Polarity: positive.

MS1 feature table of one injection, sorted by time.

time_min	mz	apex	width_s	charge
6.67	736.480	7.2e3	4	1
6.68	274.656	1.0e5	3	2
6.68	104.106	8.2e4	12	-
6.68	510.585	4.8e4	3	1
6.68	594.306	2.0e4	3	1
6.68	283.661	1.2e4	3	-
6.68	473.263	1.1e4	3	-
6.68	316.631	9.1e3	3	2
6.68	510.766	7.5e3	2	-
6.68	492.343	6.6e3	3	-
6.69	506.318	1.9e4	2	1
6.69	252.643	1.1e4	3	2
6.69	692.456	6.7e3	3	1
6.70	371.275	6.0e4	3	1
6.70	305.269	6.0e4	3	1
6.70	349.295	3.7e4	3	-
6.70	350.325	3.0e4	3	1
6.70	345.195	7.7e3	3	-
6.70	394.352	6.7e3	3	1
6.71	151.096	1.3e4	3	-
6.71	343.223	9.6e3	3	1
6.72	465.537	1.2e4	3	-
6.72	228.233	4.1e4	3	1
6.72	464.703	3.6e4	3	1
6.72	483.288	1.8e4	3	2
6.72	464.814	1.6e4	3	1
6.72	243.647	1.2e4	4	-
6.72	542.440	9.6e3	3	1
6.72	310.310	7.5e3	5	-
6.73	452.529	9.4e3	3	-
6.73	780.545	9.3e3	6	-
6.73	477.287	7.2e3	3	2
6.73	678.480	6.8e3	4	1
6.73	245.635	1.9e4	5	-
6.73	474.293	1.7e4	5	1
6.73	273.667	1.3e4	4	-
6.73	447.218	8.0e3	5	-
6.73	648.431	6.5e3	4	1
6.74	506.358	2.5e4	4	1
6.74	512.298	9.5e3	3	-
6.75	474.298	1.6e4	4	-
6.75	490.261	8.2e3	3	-
6.75	634.448	7.9e3	5	1
6.77	590.426	8.7e3	4	1
6.78	494.322	1.6e4	4	-
6.78	143.996	8.3e3	29	-
6.79	546.397	8.1e3	4	1
6.79	677.337	7.8e3	3	1
6.80	512.307	1.3e4	3	1
6.80	534.391	1.1e4	3	1
6.80	485.234	7.5e3	3	-
6.80	532.382	3.0e4	17	1
6.80	142.977	1.5e4	29	-
6.81	125.987	8.1e4	29	-
6.81	97.992	1.7e4	30	-
6.81	110.008	9.2e3	29	-
6.81	536.371	2.4e4	4	-
6.81	644.374	1.3e4	4	1
6.83	449.283	1.7e4	14	-
6.83	81.521	1.6e4	31	-
6.84	279.092	1.0e4	30	-
6.84	360.361	1.0e4	3	-
6.84	476.308	9.7e3	4	-
6.84	558.351	6.8e3	6	-
6.85	553.254	7.1e3	3	1
6.85	452.530	1.0e5	3	1
6.85	245.635	9.3e4	3	2
6.85	490.263	5.9e4	2	1
6.85	447.218	4.6e4	3	1
6.85	452.698	3.2e4	3	1
6.85	280.300	2.2e4	3	1
6.85	470.233	1.3e4	3	-
6.85	452.805	1.2e4	2	-
6.85	574.386	9.1e3	3	1
6.85	471.788	9.0e3	3	1
6.85	488.242	8.6e3	3	1
6.85	508.233	8.3e3	3	1
6.85	298.309	7.3e3	3	1
6.86	450.356	4.1e4	3	1
6.86	496.374	5.4e4	3	1
6.86	428.584	5.4e4	3	1
6.86	428.745	1.1e4	2	-
6.86	324.290	8.3e3	3	-
6.87	518.355	1.8e4	3	1
6.87	516.345	1.4e4	3	1
6.87	867.540	7.1e3	6	1
6.87	494.358	4.6e4	3	1
6.87	486.293	1.5e4	3	-
6.88	725.554	4.0e4	5	1
6.88	520.271	3.8e4	2	1
6.88	480.307	7.7e3	4	1
6.88	504.307	1.0e5	3	1
6.88	260.641	6.9e4	2	2
6.88	520.277	4.0e4	2	1
6.88	482.548	3.0e4	2	-
6.88	477.229	2.6e4	3	-
6.88	501.298	9.1e3	2	2
6.88	538.243	6.9e3	3	1
6.88	566.275	6.7e3	3	1
6.89	260.638	6.6e4	3	2
6.89	522.316	9.4e3	3	2
6.90	522.322	9.0e3	3	2
6.90	454.389	8.5e4	3	1
6.90	562.325	1.6e4	3	1
6.90	184.072	1.5e4	4	-
6.90	631.328	9.7e3	3	1
6.90	487.279	7.5e3	3	-
6.90	323.639	6.8e3	3	2
6.91	281.662	7.6e4	3	2
6.91	104.106	5.3e4	4	1
6.91	524.605	3.4e4	3	1
6.91	490.328	1.9e4	3	-
6.91	608.323	1.8e4	3	1
6.91	506.359	6.9e3	3	-
6.94	90.507	1.9e4	30	-
6.94	312.361	1.1e4	3	-
6.94	91.505	7.6e3	30	-
6.94	371.765	7.0e3	23	-
6.95	400.378	1.7e4	3	-
6.95	277.216	1.0e4	3	1
6.96	225.911	8.3e3	22	1
6.97	124.087	4.7e4	23	-
6.97	214.090	3.5e4	31	-
6.97	478.328	2.3e4	4	1
6.97	99.513	6.9e3	22	-
6.97	309.203	9.2e3	3	1
6.97	115.963	6.9e3	30	-
6.98	158.027	2.1e4	31	-
6.98	526.312	2.0e4	3	1
6.98	399.770	1.3e4	22	-
6.98	140.998	1.2e4	30	-
6.99	343.288	8.2e3	6	1
7.00	628.381	1.8e4	4	1
7.00	778.533	1.2e4	2	1
7.00	808.581	2.8e4	2	1
7.00	780.550	2.7e4	2	1
7.00	480.404	2.4e4	3	1
7.00	867.542	1.6e4	2	1
7.00	752.517	1.4e4	2	-
7.00	804.545	1.1e4	2	-
7.00	806.564	9.8e3	3	1
7.00	798.534	7.0e3	2	-
7.00	441.189	7.0e3	2	-
7.00	583.265	6.7e3	3	-
7.02	269.643	3.3e4	4	2
7.02	566.275	2.5e4	3	1
7.02	550.387	1.8e4	2	1
7.02	538.243	4.1e4	3	1
7.02	760.927	2.2e4	3	2
7.02	261.650	1.9e4	3	2
7.02	518.257	1.9e4	4	-
7.02	520.775	1.4e4	3	-
7.02	512.283	1.1e4	3	2
7.02	529.253	1.0e4	3	2
7.02	504.712	7.8e3	2	-
7.02	752.936	7.4e3	3	2
7.03	461.264	8.7e4	3	1
7.03	493.312	7.1e4	3	2
7.03	504.533	6.0e4	3	-
7.03	985.612	5.7e4	3	1
7.03	483.999	5.2e4	3	-
7.03	482.946	4.3e4	2	-
7.03	485.152	2.8e4	2	-
7.03	273.166	2.5e4	2	-
7.03	484.103	1.8e4	2	-
7.03	500.244	1.5e4	4	-
7.03	958.539	1.3e4	3	1
7.03	252.649	9.5e3	4	2
7.03	963.956	9.2e3	2	-
7.03	501.527	8.5e3	2	-
7.03	443.251	8.2e3	3	-
7.03	503.290	7.8e3	4	-
7.03	459.220	7.0e3	4	-
7.03	464.531	6.6e4	3	1
7.03	421.271	2.7e4	3	1
7.03	464.703	1.8e4	2	-
7.03	290.140	1.3e4	4	-
7.03	940.531	1.3e4	3	1
7.03	341.639	1.2e4	2	-
7.03	271.984	7.6e3	4	-
7.05	781.951	1.1e4	3	2
7.05	514.333	3.9e4	3	2
7.05	184.073	2.5e4	4	-
7.05	528.908	2.0e4	3	-
7.05	500.799	9.6e3	3	-
7.05	491.796	6.6e3	3	2
7.06	526.178	7.0e4	3	-
7.06	525.019	4.9e4	3	-
7.06	531.307	2.4e4	3	2
7.06	530.133	1.3e4	2	-
7.06	527.592	1.2e4	2	-
7.06	522.555	7.2e3	2	-
7.06	805.024	2.7e4	2	2
7.06	294.187	1.7e4	4	2
7.06	311.163	9.8e3	3	2
7.06	794.990	7.9e3	3	2
7.06	533.304	7.7e3	3	2
7.07	552.330	2.0e4	3	2
7.07	535.857	2.0e4	3	1
7.07	535.357	1.8e4	3	1
